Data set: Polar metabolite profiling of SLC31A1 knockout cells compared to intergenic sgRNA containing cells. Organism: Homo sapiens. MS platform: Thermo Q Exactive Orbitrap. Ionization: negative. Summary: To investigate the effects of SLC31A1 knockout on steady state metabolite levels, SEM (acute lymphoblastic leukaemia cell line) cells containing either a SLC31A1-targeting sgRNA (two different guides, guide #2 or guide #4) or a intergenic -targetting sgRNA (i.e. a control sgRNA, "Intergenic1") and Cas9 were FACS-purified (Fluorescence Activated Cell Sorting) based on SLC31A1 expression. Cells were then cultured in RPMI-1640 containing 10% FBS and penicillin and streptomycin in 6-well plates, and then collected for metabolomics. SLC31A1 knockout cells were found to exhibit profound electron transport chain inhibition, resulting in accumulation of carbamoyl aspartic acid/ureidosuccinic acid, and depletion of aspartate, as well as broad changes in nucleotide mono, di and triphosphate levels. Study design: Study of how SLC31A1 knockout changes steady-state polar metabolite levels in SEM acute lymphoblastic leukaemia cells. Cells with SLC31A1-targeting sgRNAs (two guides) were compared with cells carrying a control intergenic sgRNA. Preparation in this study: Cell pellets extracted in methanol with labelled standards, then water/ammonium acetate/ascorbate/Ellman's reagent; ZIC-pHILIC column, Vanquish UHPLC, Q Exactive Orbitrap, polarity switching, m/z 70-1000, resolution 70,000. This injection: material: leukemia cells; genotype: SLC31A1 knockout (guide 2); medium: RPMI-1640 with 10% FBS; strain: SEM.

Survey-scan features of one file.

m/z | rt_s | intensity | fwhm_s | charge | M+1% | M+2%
198.954 | 130 | 1.4e5 | 45 | - | - | -
258.921 | 130 | 1.3e5 | 27 | - | - | -
260.050 | 130 | 9.5e4 | 8 | - | - | -
312.055 | 131 | 6.2e5 | 9 | - | - | -
295.898 | 131 | 5.6e5 | 8 | - | - | -
297.062 | 131 | 3.3e5 | 8 | - | - | -
475.986 | 131 | 2.4e5 | 6 | - | - | -
268.065 | 131 | 1.9e5 | 7 | - | - | -
435.032 | 131 | 1.5e5 | 10 | - | - | -
297.895 | 131 | 1.4e5 | 9 | - | - | -
305.030 | 131 | 1.0e5 | 5 | - | - | -
228.160 | 132 | 3.4e5 | 7 | - | - | -
536.043 | 132 | 3.0e5 | 7 | - | - | -
681.047 | 132 | 2.1e5 | 7 | 1 | 51 | -
71.890 | 132 | 1.4e5 | 6 | - | - | -
521.993 | 132 | 1.3e5 | 12 | - | - | -
171.103 | 133 | 5.8e5 | 17 | - | - | -
96.977 | 133 | 2.4e5 | 23 | - | - | -
577.027 | 133 | 2.2e5 | 6 | - | - | -
145.087 | 133 | 1.9e5 | 6 | - | - | -
349.202 | 133 | 1.7e5 | 12 | - | - | -
285.126 | 133 | 1.5e5 | 6 | - | - | -
343.213 | 133 | 1.2e5 | 15 | - | - | -
260.493 | 133 | 9.9e4 | 7 | - | - | -
561.970 | 134 | 6.0e5 | 10 | 1 | 24 | 12
93.034 | 134 | 3.4e5 | 13 | - | - | -
449.048 | 134 | 3.1e5 | 12 | 1 | 24 | -
443.038 | 134 | 2.8e5 | 5 | - | - | -
175.098 | 134 | 2.2e5 | 5 | - | - | -
350.045 | 134 | 2.1e5 | 5 | - | - | -
318.986 | 134 | 2.0e5 | 8 | - | - | -
149.024 | 134 | 2.0e5 | 9 | - | - | -
157.087 | 134 | 1.9e5 | 14 | - | - | -
377.012 | 134 | 1.8e5 | 5 | - | - | -
127.076 | 134 | 1.6e5 | 7 | - | - | -
185.028 | 134 | 1.6e5 | 8 | - | - | -
535.023 | 134 | 1.5e5 | 8 | - | - | -
150.020 | 134 | 1.5e5 | 10 | - | - | -
154.981 | 134 | 1.3e5 | 30 | - | - | -
574.035 | 134 | 1.3e5 | 7 | - | - | -
